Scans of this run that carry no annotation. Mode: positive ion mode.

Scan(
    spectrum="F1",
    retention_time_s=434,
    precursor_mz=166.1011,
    moz=[96.945, 102.053, 103.063, 104.070, 105.071, 114.967, 118.076, 120.091, 121.096, 122.081],
    h=[5, 12, 77, 12, 11, 5, 7, 100, 16, 6]
)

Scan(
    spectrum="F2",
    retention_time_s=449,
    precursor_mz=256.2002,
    moz=[98.069, 125.081, 152.120, 169.149, 170.149, 195.128, 196.132, 197.144, 198.148, 256.203],
    h=[20, 19, 16, 60, 12, 49, 14, 100, 22, 22]
)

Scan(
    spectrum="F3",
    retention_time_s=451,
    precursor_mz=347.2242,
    moz=[136.075, 148.076, 152.068, 157.096, 173.142, 198.138, 204.139, 259.085, 312.084, 342.190],
    h=[100, 8, 20, 8, 25, 7, 8, 6, 7, 7]
)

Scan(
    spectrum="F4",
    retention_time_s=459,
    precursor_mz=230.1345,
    moz=[113.082, 141.079, 159.091, 172.052, 183.128, 184.097, 184.127, 184.969, 185.132, 230.135],
    h=[24, 16, 21, 11, 12, 20, 78, 13, 26, 100]
)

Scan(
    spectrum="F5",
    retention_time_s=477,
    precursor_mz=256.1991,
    moz=[98.067, 124.123, 127.097, 152.120, 169.147, 197.145, 198.148, 239.171, 240.117, 256.202],
    h=[20, 18, 14, 19, 100, 86, 17, 14, 12, 16]
)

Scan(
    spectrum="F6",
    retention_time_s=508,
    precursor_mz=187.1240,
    moz=[115.065, 117.082, 118.075, 119.078, 142.077, 143.087, 144.091, 145.095, 146.076, 170.074],
    h=[36, 16, 100, 19, 20, 90, 32, 10, 45, 38]
)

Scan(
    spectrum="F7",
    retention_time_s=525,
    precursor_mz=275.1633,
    moz=[120.091, 121.095, 130.077, 132.092, 133.093, 178.104, 186.111, 231.133, 259.130, 275.164],
    h=[52, 8, 8, 100, 10, 16, 16, 25, 7, 45]
)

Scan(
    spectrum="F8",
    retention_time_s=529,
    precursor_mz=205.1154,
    moz=[103.062, 105.078, 114.052, 115.064, 117.069, 120.090, 121.095, 130.074, 131.059, 132.095],
    h=[31, 13, 26, 14, 7, 100, 9, 9, 10, 22]
)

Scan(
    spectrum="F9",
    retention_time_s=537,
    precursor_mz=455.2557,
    moz=[134.085, 167.096, 169.150, 181.112, 183.165, 209.113, 211.128, 211.161, 215.157, 216.163],
    h=[11, 12, 12, 14, 25, 15, 18, 15, 100, 10]
)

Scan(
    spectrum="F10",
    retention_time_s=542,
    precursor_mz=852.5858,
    moz=[136.074, 184.165, 229.178, 244.144, 245.153, 348.099, 558.242, 576.285, 850.584, 852.593],
    h=[8, 3, 5, 4, 4, 20, 3, 4, 5, 100]
)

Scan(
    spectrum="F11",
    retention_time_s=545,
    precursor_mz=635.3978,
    moz=[181.112, 211.162, 217.138, 294.206, 296.188, 314.199, 315.200, 391.271, 419.268],
    h=[4, 6, 40, 5, 7, 100, 14, 5, 5]
)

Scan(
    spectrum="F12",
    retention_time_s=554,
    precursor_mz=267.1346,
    moz=[120.091, 134.060, 136.071, 146.081, 150.117, 159.137, 182.066, 183.071, 186.098, 267.135],
    h=[5, 23, 10, 6, 8, 6, 100, 13, 6, 6]
)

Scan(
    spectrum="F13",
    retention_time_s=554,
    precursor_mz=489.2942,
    moz=[120.093, 154.086, 197.145, 201.141, 202.144, 217.153, 229.133, 245.149, 246.151, 261.167],
    h=[8, 6, 6, 32, 8, 15, 6, 100, 15, 13]
)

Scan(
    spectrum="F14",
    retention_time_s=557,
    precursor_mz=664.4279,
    moz=[136.075, 147.090, 169.150, 227.123, 229.175, 244.151, 245.154, 322.205, 326.235, 440.291],
    h=[7, 15, 19, 6, 13, 100, 11, 14, 12, 5]
)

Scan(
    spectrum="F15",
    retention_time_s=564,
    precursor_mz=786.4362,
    moz=[213.105, 214.109, 229.174, 230.177, 284.149, 300.221, 487.225, 488.227, 512.317, 558.271],
    h=[54, 7, 100, 12, 27, 5, 29, 10, 12, 13]
)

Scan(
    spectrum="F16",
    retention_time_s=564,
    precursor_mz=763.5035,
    moz=[120.091, 147.089, 169.147, 244.151, 245.156, 324.221, 421.277, 435.191, 440.292, 520.358],
    h=[7, 9, 30, 100, 13, 5, 11, 5, 6, 5]
)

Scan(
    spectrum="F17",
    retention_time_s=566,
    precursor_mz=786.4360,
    moz=[213.105, 229.174, 230.178, 284.149, 285.152, 300.220, 487.227, 488.232, 512.316, 558.268],
    h=[51, 100, 12, 29, 5, 6, 24, 7, 11, 10]
)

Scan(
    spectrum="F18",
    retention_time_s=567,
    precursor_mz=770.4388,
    moz=[199.124, 217.151, 227.121, 229.139, 245.135, 280.155, 326.200, 344.212, 345.216, 427.232],
    h=[11, 19, 29, 8, 29, 13, 12, 100, 12, 7]
)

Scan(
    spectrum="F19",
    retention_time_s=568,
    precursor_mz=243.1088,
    moz=[145.088, 170.086, 172.101, 173.106, 197.147, 198.083, 199.086, 200.098, 216.096, 243.109],
    h=[14, 30, 100, 20, 22, 78, 12, 20, 84, 70]
)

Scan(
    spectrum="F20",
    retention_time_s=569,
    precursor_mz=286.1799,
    moz=[100.049, 126.068, 128.064, 130.076, 131.077, 169.088, 196.108, 243.109, 267.111, 268.114],
    h=[8, 9, 9, 100, 13, 22, 14, 8, 72, 25]
)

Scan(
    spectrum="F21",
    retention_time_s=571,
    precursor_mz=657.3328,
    moz=[120.092, 183.166, 185.109, 197.144, 235.113, 286.197, 332.171, 360.237, 538.357, 566.343],
    h=[27, 26, 17, 24, 42, 25, 100, 18, 19, 17]
)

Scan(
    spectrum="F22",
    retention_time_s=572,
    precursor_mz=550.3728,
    moz=[183.166, 197.144, 211.164, 229.176, 230.179, 239.157, 277.096, 322.204, 326.237, 327.241],
    h=[35, 13, 14, 100, 15, 11, 12, 40, 81, 21]
)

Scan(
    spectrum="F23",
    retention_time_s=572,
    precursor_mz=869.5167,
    moz=[217.153, 227.123, 326.197, 344.212, 345.215, 379.230, 498.320, 526.315, 588.355, 589.358],
    h=[27, 27, 9, 100, 15, 15, 12, 12, 25, 8]
)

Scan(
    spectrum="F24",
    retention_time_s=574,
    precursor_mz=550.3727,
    moz=[116.081, 183.164, 197.148, 211.164, 229.176, 239.162, 277.089, 295.190, 322.207, 326.238],
    h=[25, 75, 23, 38, 100, 26, 23, 23, 90, 87]
)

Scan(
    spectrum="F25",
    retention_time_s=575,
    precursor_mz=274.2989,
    moz=[102.101, 106.094, 114.100, 128.118, 212.254, 230.271, 242.260, 256.286, 257.289, 274.298],
    h=[2, 6, 3, 2, 3, 5, 1, 20, 4, 100]
)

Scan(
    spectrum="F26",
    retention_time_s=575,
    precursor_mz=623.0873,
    moz=[331.983, 394.005, 416.010, 456.027, 476.038, 478.032, 540.054, 541.057, 558.067, 623.087],
    h=[12, 21, 11, 14, 20, 34, 89, 13, 28, 100]
)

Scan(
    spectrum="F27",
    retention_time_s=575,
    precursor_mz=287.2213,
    moz=[115.061, 120.109, 128.118, 174.127, 183.189, 209.088, 212.252, 240.252, 242.267, 244.283],
    h=[15, 28, 100, 22, 13, 11, 12, 23, 38, 13]
)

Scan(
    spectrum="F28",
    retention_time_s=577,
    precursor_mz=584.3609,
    moz=[120.089, 181.111, 183.166, 209.109, 211.160, 217.149, 229.174, 230.177, 261.115, 376.262],
    h=[19, 9, 14, 9, 8, 14, 100, 12, 13, 13]
)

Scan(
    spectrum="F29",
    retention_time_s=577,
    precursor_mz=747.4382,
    moz=[116.081, 120.091, 183.168, 229.173, 233.149, 234.151, 261.144, 279.156, 376.221, 469.283],
    h=[11, 11, 11, 14, 100, 23, 58, 17, 34, 11]
)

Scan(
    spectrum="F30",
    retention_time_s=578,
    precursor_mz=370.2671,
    moz=[98.068, 99.071, 126.065, 143.092, 211.161, 212.166, 239.152, 263.098, 267.153, 292.232],
    h=[93, 12, 100, 15, 84, 16, 7, 8, 8, 7]
)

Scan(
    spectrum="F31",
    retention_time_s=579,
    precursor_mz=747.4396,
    moz=[229.172, 233.148, 234.153, 261.147, 279.157, 372.226, 376.225, 377.220, 392.253, 469.287],
    h=[13, 100, 12, 51, 14, 10, 21, 8, 8, 16]
)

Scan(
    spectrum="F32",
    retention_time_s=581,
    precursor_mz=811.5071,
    moz=[147.087, 169.149, 197.143, 229.172, 244.150, 245.158, 372.228, 440.293, 469.287, 568.368],
    h=[5, 19, 4, 5, 100, 10, 5, 10, 9, 7]
)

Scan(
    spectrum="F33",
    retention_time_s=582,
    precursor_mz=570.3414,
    moz=[136.073, 211.126, 229.174, 244.148, 245.137, 263.161, 264.163, 335.158, 360.224, 361.233],
    h=[100, 16, 15, 14, 16, 100, 25, 22, 90, 42]
)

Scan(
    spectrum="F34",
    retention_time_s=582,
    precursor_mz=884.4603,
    moz=[229.182, 329.219, 370.213, 568.294, 576.315, 622.300, 737.388, 738.394, 787.110, 884.462],
    h=[5, 6, 6, 4, 4, 9, 7, 5, 5, 100]
)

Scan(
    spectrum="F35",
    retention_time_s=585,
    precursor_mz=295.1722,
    moz=[103.060, 113.045, 120.091, 121.092, 130.077, 131.079, 204.108, 222.148, 223.151, 224.162],
    h=[7, 19, 100, 7, 14, 8, 7, 20, 7, 5]
)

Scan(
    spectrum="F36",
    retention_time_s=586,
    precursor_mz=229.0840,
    moz=[108.054, 125.080, 132.025, 155.074, 158.042, 166.051, 212.059, 212.124, 213.055, 214.055],
    h=[21, 11, 5, 7, 33, 6, 100, 5, 8, 6]
)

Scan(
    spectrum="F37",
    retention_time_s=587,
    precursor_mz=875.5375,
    moz=[183.163, 229.176, 286.164, 346.165, 371.167, 397.195, 442.169, 483.246, 487.129, 875.535],
    h=[9, 15, 7, 7, 8, 8, 7, 7, 8, 100]
)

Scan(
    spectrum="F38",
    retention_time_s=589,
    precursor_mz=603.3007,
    moz=[120.092, 155.057, 166.057, 199.122, 301.179, 313.142, 314.153, 327.120, 327.163, 330.208],
    h=[9, 9, 17, 8, 8, 100, 27, 8, 9, 9]
)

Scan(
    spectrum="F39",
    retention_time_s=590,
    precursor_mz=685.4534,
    moz=[120.092, 180.078, 229.170, 327.165, 360.227, 572.361, 573.362, 622.082, 683.431, 685.450],
    h=[3, 3, 3, 5, 3, 24, 7, 6, 3, 100]
)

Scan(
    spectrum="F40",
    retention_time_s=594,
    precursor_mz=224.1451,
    moz=[109.090, 120.023, 122.017, 125.062, 126.060, 178.030, 182.094, 205.159, 207.052, 209.031],
    h=[36, 64, 34, 41, 40, 100, 38, 53, 77, 65]
)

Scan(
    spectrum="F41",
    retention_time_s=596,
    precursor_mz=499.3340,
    moz=[95.035, 120.090, 136.090, 150.119, 170.152, 173.086, 186.105, 279.172, 497.311, 499.334],
    h=[5, 6, 11, 5, 5, 5, 6, 5, 5, 100]
)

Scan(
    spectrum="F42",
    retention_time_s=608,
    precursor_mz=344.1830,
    moz=[105.081, 113.115, 141.117, 142.120, 154.097, 169.114, 211.129, 240.250, 241.257, 303.097],
    h=[9, 21, 52, 9, 11, 20, 46, 100, 10, 11]
)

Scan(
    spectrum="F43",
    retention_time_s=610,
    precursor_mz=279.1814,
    moz=[96.088, 105.075, 134.111, 183.099, 199.133, 205.094, 206.099, 217.112, 261.091, 262.093],
    h=[9, 9, 8, 9, 9, 14, 9, 9, 100, 14]
)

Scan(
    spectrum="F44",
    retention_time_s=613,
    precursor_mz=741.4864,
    moz=[227.140, 245.100, 255.136, 283.134, 284.141, 380.197, 381.196, 417.176, 465.294, 493.293],
    h=[10, 10, 48, 100, 24, 85, 10, 12, 12, 17]
)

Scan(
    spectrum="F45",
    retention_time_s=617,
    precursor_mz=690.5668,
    moz=[137.070, 219.222, 239.255, 341.175, 362.178, 404.172, 427.199, 549.531, 550.546, 551.557],
    h=[10, 10, 14, 9, 11, 15, 11, 100, 31, 23]
)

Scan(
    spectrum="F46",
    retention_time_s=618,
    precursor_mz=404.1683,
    moz=[98.997, 136.073, 137.013, 137.074, 153.024, 171.030, 192.037, 209.078, 213.037, 253.160],
    h=[10, 100, 8, 7, 6, 8, 7, 6, 23, 6]
)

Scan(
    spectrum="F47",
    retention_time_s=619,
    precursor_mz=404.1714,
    moz=[136.074, 137.075, 155.033, 160.025, 164.072, 165.009, 213.036, 245.096, 250.127],
    h=[100, 8, 5, 4, 5, 12, 19, 4, 4]
)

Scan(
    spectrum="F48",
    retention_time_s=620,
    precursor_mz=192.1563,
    moz=[105.085, 107.056, 109.072, 111.080, 119.060, 120.068, 135.056, 135.083, 147.130, 192.158],
    h=[8, 6, 8, 6, 100, 10, 18, 5, 5, 11]
)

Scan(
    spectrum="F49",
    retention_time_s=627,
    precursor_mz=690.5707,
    moz=[159.107, 237.240, 239.266, 280.293, 282.310, 311.283, 360.149, 549.540, 550.542, 551.549],
    h=[5, 7, 7, 6, 7, 6, 5, 100, 33, 13]
)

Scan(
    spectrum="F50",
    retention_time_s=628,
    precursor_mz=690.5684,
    moz=[135.133, 177.179, 229.175, 237.242, 239.256, 313.302, 547.524, 549.538, 550.539, 551.551],
    h=[7, 8, 9, 12, 17, 15, 9, 100, 52, 34]
)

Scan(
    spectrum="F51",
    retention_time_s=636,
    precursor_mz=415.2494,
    moz=[107.093, 119.096, 120.100, 133.079, 135.091],
    h=[12, 100, 5, 4, 13]
)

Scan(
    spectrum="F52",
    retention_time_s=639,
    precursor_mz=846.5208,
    moz=[119.095, 120.097, 135.092, 136.097, 281.165, 415.248, 416.262, 432.281, 437.234, 438.232],
    h=[100, 8, 42, 7, 20, 63, 10, 8, 72, 9]
)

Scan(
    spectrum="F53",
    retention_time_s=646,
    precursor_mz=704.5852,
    moz=[229.176, 274.133, 290.214, 315.156, 337.264, 390.289, 437.226, 563.558, 564.552, 565.557],
    h=[16, 9, 10, 16, 10, 10, 14, 100, 41, 21]
)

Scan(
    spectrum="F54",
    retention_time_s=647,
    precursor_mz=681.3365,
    moz=[239.261, 337.151, 537.538, 538.546, 545.330, 591.332, 592.343, 635.319, 679.517, 681.336],
    h=[9, 8, 14, 9, 8, 17, 12, 11, 22, 100]
)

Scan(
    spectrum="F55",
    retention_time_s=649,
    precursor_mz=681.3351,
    moz=[351.250, 437.236, 537.544, 538.546, 589.315, 591.330, 622.083, 635.323, 679.510, 681.343],
    h=[7, 9, 13, 11, 7, 27, 8, 12, 16, 100]
)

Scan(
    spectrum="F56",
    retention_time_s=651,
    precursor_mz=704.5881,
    moz=[123.128, 313.302, 315.167, 325.297, 367.181, 465.280, 561.536, 563.560, 564.566, 565.559],
    h=[7, 7, 11, 7, 8, 7, 10, 100, 41, 15]
)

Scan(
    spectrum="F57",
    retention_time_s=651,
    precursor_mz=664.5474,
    moz=[95.093, 136.073, 235.094, 239.264, 321.267, 437.226, 523.516, 524.524, 622.086, 647.607],
    h=[12, 9, 10, 12, 10, 11, 100, 25, 16, 9]
)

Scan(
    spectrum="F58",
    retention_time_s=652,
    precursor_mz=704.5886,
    moz=[137.145, 179.198, 223.088, 325.303, 326.308, 338.307, 562.536, 563.555, 564.555, 565.563],
    h=[9, 9, 7, 9, 11, 7, 7, 100, 28, 10]
)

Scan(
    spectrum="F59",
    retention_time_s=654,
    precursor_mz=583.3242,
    moz=[137.082, 199.107, 289.060, 297.157, 311.146, 325.166, 370.206, 537.326, 581.328, 583.326],
    h=[6, 6, 6, 9, 7, 6, 6, 6, 7, 100]
)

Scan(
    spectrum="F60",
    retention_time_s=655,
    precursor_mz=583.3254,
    moz=[109.068, 147.100, 211.160, 251.120, 321.265, 323.191, 358.202, 438.189, 537.311, 583.326],
    h=[7, 7, 8, 8, 8, 9, 8, 8, 13, 100]
)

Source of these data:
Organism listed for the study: Colostethus panamansis
MS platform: maXis
Study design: Bacterial isolates cultured from the skin of Panamanian rocket frogs were extracted and profiled by LC-MS/MS to map metabolites onto a 3D frog model. Isolates come from dorsal and ventral body regions of four frogs. Controls include an R2A medium blank and pure compounds.
Sample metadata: setting: dorsal skin; extract: ethyl acetate; medium: R2A broth
Project: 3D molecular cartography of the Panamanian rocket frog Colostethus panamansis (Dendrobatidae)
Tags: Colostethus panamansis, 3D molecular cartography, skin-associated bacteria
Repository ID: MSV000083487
